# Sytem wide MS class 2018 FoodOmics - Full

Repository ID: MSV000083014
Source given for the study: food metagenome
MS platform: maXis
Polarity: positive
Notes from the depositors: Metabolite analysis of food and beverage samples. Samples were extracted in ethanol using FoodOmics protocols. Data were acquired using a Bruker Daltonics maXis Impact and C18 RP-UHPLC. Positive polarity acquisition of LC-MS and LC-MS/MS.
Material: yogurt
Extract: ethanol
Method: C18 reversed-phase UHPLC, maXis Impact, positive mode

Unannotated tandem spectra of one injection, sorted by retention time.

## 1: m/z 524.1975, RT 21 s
BEGIN PEAKS
- 129.103 : 51
- 136.076 : 304
- 145.049 : 76
- 163.061 : 89
- 165.055 : 344
- 174.047 : 54
- 182.068 : 999
- 183.051 : 88
- 183.072 : 69
- 184.058 : 48
- 255.075 : 63
- 305.073 : 130
- 354.108 : 58
- 365.103 : 145
END PEAKS

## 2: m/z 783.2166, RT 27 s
BEGIN PEAKS
- 97.027 : 57
- 127.040 : 122
- 145.051 : 264
- 163.059 : 999
- 164.063 : 193
- 164.108 : 98
- 261.038 : 61
- 325.113 : 362
- 326.116 : 102
- 343.121 : 155
- 365.103 : 98
- 366.107 : 47
- 622.030 : 562
- 623.030 : 72
END PEAKS

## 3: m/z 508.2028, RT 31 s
BEGIN PEAKS
- 91.039 : 30
- 103.055 : 41
- 120.081 : 999
- 121.083 : 131
- 131.049 : 36
- 145.051 : 21
- 149.059 : 75
- 166.086 : 712
- 167.090 : 110
END PEAKS

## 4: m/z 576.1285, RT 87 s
BEGIN PEAKS
- 192.033 : 181
- 210.044 : 256
- 218.015 : 129
- 228.054 : 262
- 236.024 : 479
- 254.034 : 999
- 272.044 : 257
- 327.102 : 231
- 345.115 : 160
- 353.077 : 96
- 371.089 : 74
- 397.071 : 382
- 415.081 : 849
- 416.091 : 87
END PEAKS

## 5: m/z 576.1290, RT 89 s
BEGIN PEAKS
- 192.034 : 218
- 210.043 : 190
- 218.012 : 166
- 228.054 : 285
- 236.023 : 433
- 254.033 : 999
- 255.037 : 144
- 272.044 : 294
- 327.101 : 264
- 345.112 : 267
- 397.073 : 340
- 415.080 : 751
- 416.086 : 170
- 510.057 : 106
END PEAKS

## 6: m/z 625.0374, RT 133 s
BEGIN PEAKS
- 393.971 : 23
- 455.987 : 21
- 475.994 : 24
- 477.990 : 42
- 540.006 : 113
- 558.017 : 39
- 622.029 : 999
- 623.032 : 172
END PEAKS

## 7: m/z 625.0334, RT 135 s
BEGIN PEAKS
- 393.972 : 21
- 475.993 : 23
- 477.989 : 44
- 540.006 : 116
- 558.016 : 45
- 622.029 : 999
- 623.032 : 176
END PEAKS

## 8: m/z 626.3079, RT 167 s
BEGIN PEAKS
- 384.272 : 36
- 393.974 : 21
- 456.990 : 20
- 475.993 : 34
- 476.996 : 23
- 477.992 : 23
- 478.990 : 37
- 540.008 : 26
- 541.008 : 103
- 542.013 : 22
- 559.020 : 38
- 622.030 : 51
- 623.032 : 999
- 624.033 : 278
END PEAKS

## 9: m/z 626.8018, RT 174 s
BEGIN PEAKS
- 331.953 : 33
- 351.958 : 27
- 369.142 : 29
- 385.253 : 113
- 476.994 : 38
- 477.991 : 27
- 479.000 : 36
- 513.325 : 29
- 541.012 : 104
- 542.007 : 94
- 622.026 : 41
- 623.032 : 451
- 624.034 : 999
- 625.038 : 89
END PEAKS

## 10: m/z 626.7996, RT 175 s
BEGIN PEAKS
- 175.119 : 43
- 331.952 : 36
- 368.234 : 45
- 385.257 : 116
- 386.261 : 33
- 394.969 : 33
- 477.994 : 57
- 541.003 : 72
- 542.008 : 67
- 559.023 : 45
- 560.021 : 42
- 623.031 : 458
- 624.034 : 999
- 625.038 : 126
END PEAKS

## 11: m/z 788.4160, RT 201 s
BEGIN PEAKS
- 129.104 : 16
- 241.121 : 17
- 528.284 : 31
- 640.291 : 26
- 675.333 : 68
- 676.323 : 19
- 737.349 : 36
- 737.854 : 27
- 738.350 : 28
- 771.387 : 59
- 772.396 : 30
- 786.341 : 18
- 786.810 : 17
- 788.414 : 999
END PEAKS

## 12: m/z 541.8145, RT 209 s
BEGIN PEAKS
- 105.067 : 55
- 129.101 : 67
- 130.049 : 123
- 147.076 : 557
- 216.098 : 196
- 216.135 : 262
- 217.097 : 51
- 227.103 : 116
- 244.129 : 999
- 245.132 : 118
- 303.131 : 94
- 512.284 : 85
- 530.292 : 186
- 531.291 : 71
END PEAKS

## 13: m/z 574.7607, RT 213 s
BEGIN PEAKS
- 86.097 : 203
- 128.106 : 77
- 136.074 : 101
- 147.111 : 100
- 173.127 : 999
- 174.131 : 99
- 201.122 : 193
- 226.081 : 133
- 310.177 : 120
- 327.127 : 80
- 355.120 : 82
- 411.223 : 123
- 425.714 : 84
- 540.262 : 89
END PEAKS

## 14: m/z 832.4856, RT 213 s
BEGIN PEAKS
- 198.122 : 52
- 226.116 : 271
- 227.122 : 53
- 361.187 : 45
- 389.178 : 337
- 390.183 : 68
- 410.236 : 52
- 423.258 : 141
- 502.262 : 111
- 503.267 : 42
- 573.299 : 92
- 648.367 : 450
- 649.369 : 205
- 832.487 : 999
END PEAKS

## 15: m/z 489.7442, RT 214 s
BEGIN PEAKS
- 127.083 : 116
- 136.075 : 153
- 142.086 : 268
- 157.095 : 127
- 185.091 : 101
- 187.106 : 999
- 189.086 : 153
- 217.082 : 158
- 356.155 : 189
- 373.180 : 190
- 382.697 : 369
- 383.199 : 195
- 434.235 : 105
- 453.206 : 114
END PEAKS

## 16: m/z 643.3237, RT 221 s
BEGIN PEAKS
- 129.100 : 77
- 130.048 : 51
- 147.075 : 241
- 173.128 : 201
- 201.124 : 125
- 216.099 : 81
- 217.118 : 36
- 227.102 : 90
- 244.130 : 999
- 245.131 : 110
- 288.155 : 49
- 302.138 : 37
- 314.172 : 41
- 503.247 : 41
END PEAKS

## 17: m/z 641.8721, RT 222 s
BEGIN PEAKS
- 86.096 : 35
- 130.049 : 85
- 147.076 : 287
- 173.128 : 168
- 197.125 : 39
- 201.123 : 100
- 216.097 : 49
- 227.099 : 64
- 244.130 : 999
- 245.131 : 132
- 303.129 : 46
- 314.170 : 47
- 503.242 : 41
- 624.407 : 34
END PEAKS

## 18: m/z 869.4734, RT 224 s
BEGIN PEAKS
- 226.119 : 551
- 355.162 : 747
- 454.230 : 742
- 455.234 : 190
- 525.269 : 307
- 567.316 : 222
- 596.340 : 129
- 624.335 : 512
- 625.339 : 259
- 699.367 : 999
- 700.370 : 338
- 737.421 : 359
- 738.422 : 129
- 869.473 : 604
END PEAKS

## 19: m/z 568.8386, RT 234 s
BEGIN PEAKS
- 70.066 : 177
- 129.101 : 107
- 133.060 : 94
- 198.124 : 80
- 213.088 : 175
- 226.118 : 554
- 227.120 : 88
- 230.113 : 999
- 231.115 : 100
- 339.204 : 256
- 440.251 : 82
- 468.246 : 436
- 469.251 : 94
- 553.334 : 64
END PEAKS

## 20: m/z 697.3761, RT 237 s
BEGIN PEAKS
- 175.118 : 184
- 201.124 : 580
- 229.119 : 260
- 491.787 : 235
- 534.335 : 257
- 534.833 : 177
- 590.873 : 158
- 591.374 : 169
- 628.412 : 218
- 639.874 : 156
- 648.388 : 869
- 648.888 : 999
- 649.389 : 388
- 697.376 : 682
END PEAKS

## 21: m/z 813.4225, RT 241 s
BEGIN PEAKS
- 155.081 : 188
- 244.129 : 147
- 247.129 : 380
- 256.129 : 168
- 284.124 : 999
- 285.127 : 155
- 369.213 : 214
- 397.208 : 501
- 496.277 : 226
- 633.817 : 128
- 643.330 : 727
- 644.333 : 263
- 690.361 : 147
- 690.862 : 137
END PEAKS

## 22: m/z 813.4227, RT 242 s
BEGIN PEAKS
- 148.061 : 133
- 155.081 : 194
- 247.129 : 350
- 256.128 : 174
- 284.124 : 999
- 285.127 : 141
- 369.213 : 214
- 397.208 : 469
- 496.277 : 212
- 643.329 : 534
- 644.332 : 215
- 657.320 : 117
- 690.361 : 110
- 690.862 : 108
END PEAKS

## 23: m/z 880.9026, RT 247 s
BEGIN PEAKS
- 212.103 : 359
- 235.093 : 367
- 331.126 : 283
- 349.134 : 298
- 475.178 : 219
- 534.220 : 370
- 605.209 : 301
- 605.258 : 537
- 606.259 : 230
- 622.232 : 362
- 690.348 : 320
- 718.342 : 999
- 719.343 : 430
- 832.371 : 414
END PEAKS

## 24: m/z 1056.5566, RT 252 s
BEGIN PEAKS
- 284.124 : 470
- 369.214 : 138
- 397.208 : 480
- 398.212 : 100
- 496.277 : 335
- 610.319 : 197
- 625.320 : 246
- 626.322 : 91
- 709.387 : 181
- 838.428 : 126
- 843.445 : 999
- 844.449 : 491
- 845.454 : 134
- 1056.556 : 874
END PEAKS

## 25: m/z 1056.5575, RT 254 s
BEGIN PEAKS
- 284.123 : 375
- 369.212 : 176
- 397.210 : 519
- 496.278 : 353
- 497.245 : 106
- 610.321 : 222
- 611.327 : 104
- 625.322 : 218
- 709.389 : 169
- 838.438 : 106
- 843.447 : 999
- 844.450 : 444
- 845.449 : 134
- 1056.557 : 891
END PEAKS

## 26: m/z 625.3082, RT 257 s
BEGIN PEAKS
- 393.968 : 32
- 413.976 : 24
- 455.988 : 31
- 475.994 : 38
- 477.990 : 53
- 540.005 : 140
- 541.007 : 26
- 558.017 : 51
- 622.029 : 999
- 623.031 : 270
END PEAKS

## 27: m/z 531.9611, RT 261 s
BEGIN PEAKS
- 120.081 : 999
- 121.084 : 106
- 129.102 : 293
- 141.102 : 130
- 169.097 : 170
- 186.125 : 140
- 199.107 : 172
- 217.134 : 314
- 219.149 : 460
- 227.103 : 332
- 245.129 : 125
- 247.144 : 196
- 326.172 : 147
- 516.792 : 99
END PEAKS

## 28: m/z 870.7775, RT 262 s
BEGIN PEAKS
- 120.082 : 71
- 147.077 : 59
- 195.113 : 40
- 244.130 : 487
- 245.131 : 88
- 296.157 : 43
- 341.182 : 999
- 342.185 : 215
- 395.231 : 102
- 467.141 : 49
- 526.269 : 92
- 527.270 : 58
- 673.339 : 48
- 693.840 : 44
END PEAKS

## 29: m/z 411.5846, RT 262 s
BEGIN PEAKS
- 84.046 : 44
- 86.098 : 44
- 115.084 : 47
- 136.076 : 156
- 233.052 : 82
- 251.063 : 220
- 269.073 : 252
- 287.085 : 999
- 288.093 : 59
- 305.095 : 390
- 341.092 : 135
- 343.110 : 72
- 359.103 : 300
- 360.110 : 45
END PEAKS

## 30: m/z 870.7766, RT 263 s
BEGIN PEAKS
- 120.080 : 95
- 147.077 : 81
- 195.112 : 70
- 244.129 : 466
- 245.133 : 57
- 278.150 : 64
- 296.160 : 98
- 341.182 : 999
- 342.187 : 208
- 395.230 : 117
- 467.134 : 88
- 485.153 : 99
- 488.250 : 59
- 526.268 : 114
END PEAKS

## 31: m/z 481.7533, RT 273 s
BEGIN PEAKS
- 120.081 : 999
- 121.084 : 177
- 143.117 : 131
- 171.111 : 128
- 199.107 : 203
- 217.132 : 292
- 223.106 : 170
- 227.103 : 600
- 245.127 : 176
- 268.164 : 99
- 298.173 : 108
- 326.171 : 142
- 342.178 : 62
- 471.228 : 196
END PEAKS

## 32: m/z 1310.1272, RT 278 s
BEGIN PEAKS
- 183.151 : 96
- 211.144 : 194
- 415.234 : 799
- 416.238 : 180
- 534.216 : 127
- 546.274 : 171
- 587.248 : 105
- 605.260 : 353
- 606.264 : 89
- 690.347 : 168
- 718.339 : 477
- 719.344 : 227
- 929.434 : 105
- 1310.127 : 999
END PEAKS

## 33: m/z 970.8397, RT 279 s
BEGIN PEAKS
- 323.172 : 370
- 392.193 : 487
- 395.226 : 145
- 410.205 : 239
- 411.206 : 122
- 491.261 : 293
- 509.271 : 137
- 526.273 : 178
- 640.367 : 999
- 641.368 : 330
- 642.369 : 116
- 673.345 : 169
- 798.911 : 149
- 799.412 : 114
END PEAKS

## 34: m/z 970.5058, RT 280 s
BEGIN PEAKS
- 120.079 : 154
- 295.140 : 151
- 296.156 : 148
- 323.171 : 339
- 392.193 : 481
- 395.229 : 239
- 410.204 : 204
- 491.256 : 266
- 509.269 : 116
- 526.273 : 130
- 543.306 : 175
- 640.365 : 999
- 641.370 : 436
- 799.404 : 128
END PEAKS

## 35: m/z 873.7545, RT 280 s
BEGIN PEAKS
- 159.093 : 86
- 183.150 : 128
- 188.073 : 99
- 201.121 : 166
- 205.095 : 74
- 211.148 : 85
- 212.103 : 88
- 244.130 : 999
- 245.131 : 95
- 300.193 : 243
- 341.180 : 67
- 415.235 : 143
- 690.344 : 69
- 718.339 : 114
END PEAKS

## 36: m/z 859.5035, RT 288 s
BEGIN PEAKS
- 169.134 : 491
- 197.129 : 395
- 230.113 : 639
- 231.170 : 302
- 258.109 : 744
- 437.204 : 330
- 441.307 : 339
- 615.874 : 333
- 730.954 : 484
- 731.455 : 571
- 731.957 : 284
- 850.499 : 374
- 850.999 : 457
- 859.503 : 999
END PEAKS

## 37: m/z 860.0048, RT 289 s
BEGIN PEAKS
- 169.133 : 971
- 197.129 : 640
- 230.114 : 729
- 231.171 : 434
- 240.099 : 486
- 258.109 : 999
- 437.203 : 520
- 441.309 : 450
- 615.872 : 467
- 730.953 : 550
- 731.455 : 468
- 850.496 : 444
- 850.999 : 394
- 860.004 : 902
END PEAKS

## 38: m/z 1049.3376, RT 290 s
BEGIN PEAKS
- 136.075 : 186
- 169.133 : 386
- 197.128 : 368
- 213.162 : 96
- 231.172 : 97
- 258.109 : 136
- 292.132 : 99
- 328.223 : 999
- 329.227 : 191
- 354.216 : 92
- 421.173 : 157
- 457.268 : 201
- 888.040 : 95
- 888.545 : 117
END PEAKS

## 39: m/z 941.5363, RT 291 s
BEGIN PEAKS
- 136.076 : 544
- 181.097 : 341
- 197.129 : 165
- 231.171 : 171
- 275.102 : 170
- 292.129 : 927
- 421.172 : 668
- 441.307 : 293
- 730.376 : 236
- 730.952 : 215
- 731.454 : 180
- 825.953 : 180
- 826.457 : 177
- 941.537 : 999
END PEAKS

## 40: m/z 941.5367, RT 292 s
BEGIN PEAKS
- 136.076 : 713
- 169.133 : 225
- 181.097 : 401
- 197.128 : 238
- 211.144 : 223
- 231.170 : 186
- 275.103 : 182
- 292.130 : 999
- 293.133 : 172
- 421.172 : 745
- 422.176 : 184
- 441.308 : 272
- 730.379 : 201
- 941.534 : 813
END PEAKS

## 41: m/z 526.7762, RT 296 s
BEGIN PEAKS
- 120.081 : 999
- 121.084 : 157
- 141.102 : 117
- 166.085 : 300
- 169.096 : 216
- 199.106 : 246
- 217.133 : 496
- 219.149 : 352
- 227.102 : 627
- 245.129 : 284
- 247.144 : 348
- 318.182 : 113
- 326.172 : 146
- 374.172 : 131
END PEAKS

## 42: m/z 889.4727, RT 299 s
BEGIN PEAKS
- 86.097 : 135
- 136.076 : 165
- 169.136 : 185
- 173.128 : 812
- 187.147 : 185
- 197.130 : 158
- 201.123 : 344
- 217.120 : 386
- 284.163 : 129
- 302.171 : 177
- 314.171 : 999
- 315.171 : 163
- 340.165 : 125
- 369.250 : 115
END PEAKS

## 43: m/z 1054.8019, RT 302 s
BEGIN PEAKS
- 136.076 : 811
- 157.132 : 490
- 183.149 : 385
- 185.130 : 311
- 211.144 : 412
- 244.093 : 528
- 292.128 : 631
- 299.173 : 480
- 405.214 : 352
- 428.214 : 999
- 647.335 : 315
- 761.429 : 310
- 907.487 : 386
- 928.499 : 597
END PEAKS

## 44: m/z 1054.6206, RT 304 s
BEGIN PEAKS
- 136.076 : 550
- 197.129 : 253
- 199.181 : 278
- 211.145 : 244
- 227.176 : 393
- 258.108 : 282
- 292.129 : 574
- 421.170 : 553
- 441.308 : 453
- 518.298 : 357
- 534.258 : 256
- 647.338 : 637
- 648.346 : 247
- 1054.622 : 999
END PEAKS

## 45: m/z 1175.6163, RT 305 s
BEGIN PEAKS
- 120.081 : 67
- 203.103 : 148
- 216.098 : 87
- 231.097 : 248
- 244.130 : 371
- 341.182 : 999
- 342.187 : 141
- 395.230 : 62
- 428.178 : 63
- 488.252 : 78
- 526.269 : 62
- 533.222 : 60
- 646.309 : 56
- 896.843 : 66
END PEAKS

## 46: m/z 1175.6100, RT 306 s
BEGIN PEAKS
- 120.080 : 71
- 203.103 : 177
- 216.096 : 97
- 231.097 : 182
- 244.129 : 395
- 245.131 : 59
- 341.183 : 999
- 342.185 : 170
- 395.228 : 118
- 488.250 : 57
- 504.247 : 67
- 628.293 : 96
- 673.340 : 52
- 896.844 : 62
END PEAKS

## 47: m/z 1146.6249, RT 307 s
BEGIN PEAKS
- 120.081 : 960
- 136.076 : 869
- 169.134 : 692
- 231.171 : 779
- 421.172 : 475
- 441.309 : 557
- 694.339 : 527
- 730.958 : 711
- 731.457 : 519
- 798.909 : 999
- 799.407 : 973
- 799.910 : 473
- 996.519 : 600
- 1143.573 : 476
END PEAKS

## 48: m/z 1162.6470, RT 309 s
BEGIN PEAKS
- 120.081 : 999
- 136.075 : 859
- 169.133 : 667
- 197.128 : 769
- 231.170 : 613
- 292.131 : 574
- 395.226 : 468
- 441.307 : 843
- 615.875 : 448
- 673.339 : 458
- 730.953 : 793
- 731.452 : 793
- 1151.694 : 958
- 1152.699 : 624
END PEAKS

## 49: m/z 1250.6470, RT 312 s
BEGIN PEAKS
- 120.080 : 193
- 203.104 : 392
- 216.095 : 210
- 231.098 : 503
- 285.120 : 178
- 318.132 : 182
- 323.169 : 174
- 410.205 : 217
- 428.214 : 681
- 491.263 : 189
- 509.273 : 153
- 628.294 : 198
- 640.364 : 999
- 641.370 : 451
END PEAKS

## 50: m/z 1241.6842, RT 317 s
BEGIN PEAKS
- 441.307 : 999
- 649.323 : 761
- 730.951 : 648
- 731.454 : 695
- 734.371 : 760
- 807.907 : 816
- 808.408 : 585
- 864.451 : 940
- 864.954 : 652
- 920.996 : 747
- 921.497 : 620
- 1131.576 : 752
- 1151.692 : 978
- 1152.696 : 590
END PEAKS

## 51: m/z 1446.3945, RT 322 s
BEGIN PEAKS
- 217.134 : 406
- 226.155 : 409
- 231.170 : 509
- 233.096 : 399
- 245.128 : 379
- 441.307 : 577
- 730.953 : 999
- 731.455 : 814
- 731.958 : 356
- 1094.670 : 470
- 1095.677 : 343
- 1151.695 : 839
- 1152.697 : 737
- 1218.585 : 393
END PEAKS

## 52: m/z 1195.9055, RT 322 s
BEGIN PEAKS
- 86.097 : 769
- 120.080 : 970
- 136.075 : 712
- 187.145 : 951
- 197.128 : 852
- 215.139 : 999
- 231.170 : 728
- 310.213 : 733
- 395.230 : 822
- 441.308 : 832
- 526.271 : 840
- 730.950 : 799
- 731.452 : 647
- 1151.689 : 916
END PEAKS

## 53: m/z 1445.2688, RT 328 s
BEGIN PEAKS
- 217.135 : 345
- 226.155 : 309
- 233.095 : 380
- 245.128 : 583
- 261.091 : 356
- 441.308 : 506
- 615.870 : 311
- 730.952 : 999
- 731.452 : 628
- 893.423 : 337
- 1094.675 : 494
- 1151.693 : 640
- 1152.694 : 487
- 1218.577 : 292
END PEAKS

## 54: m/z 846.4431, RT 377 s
BEGIN PEAKS
- 119.086 : 421
- 120.084 : 25
- 129.058 : 25
- 135.080 : 216
- 136.080 : 31
- 281.138 : 130
- 415.214 : 365
- 416.216 : 146
- 437.194 : 999
- 438.197 : 115
END PEAKS

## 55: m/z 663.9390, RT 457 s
BEGIN PEAKS
- 89.063 : 387
- 102.070 : 153
- 117.091 : 202
- 133.085 : 999
- 144.077 : 237
- 166.092 : 255
- 177.115 : 336
- 184.076 : 255
- 333.190 : 214
- 399.269 : 149
- 622.031 : 169
END PEAKS

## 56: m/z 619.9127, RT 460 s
BEGIN PEAKS
- 291.938 : 52
- 331.953 : 109
- 351.961 : 88
- 353.958 : 52
- 393.970 : 167
- 413.978 : 134
- 415.971 : 171
- 455.986 : 167
- 457.981 : 52
- 475.993 : 204
- 477.990 : 359
- 540.005 : 999
- 541.006 : 95
- 558.017 : 333
END PEAKS

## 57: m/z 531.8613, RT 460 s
BEGIN PEAKS
- 89.059 : 658
- 102.068 : 170
- 124.080 : 290
- 133.086 : 999
- 144.077 : 160
- 166.088 : 276
- 177.113 : 520
- 221.137 : 215
- 290.166 : 145
- 333.191 : 177
- 509.319 : 202
END PEAKS

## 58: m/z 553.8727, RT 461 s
BEGIN PEAKS
- 89.061 : 825
- 133.087 : 999
- 144.081 : 542
- 177.113 : 722
- 184.075 : 548
- 333.192 : 619
END PEAKS

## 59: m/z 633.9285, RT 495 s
BEGIN PEAKS
- 89.061 : 618
- 124.083 : 350
- 133.087 : 999
- 144.077 : 290
- 177.114 : 754
- 188.108 : 250
- 221.139 : 222
- 285.284 : 228
END PEAKS

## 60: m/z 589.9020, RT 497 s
BEGIN PEAKS
- 89.060 : 227
- 133.085 : 445
- 177.110 : 421
- 184.072 : 828
- 333.190 : 427
- 377.223 : 248
- 587.548 : 999
END PEAKS
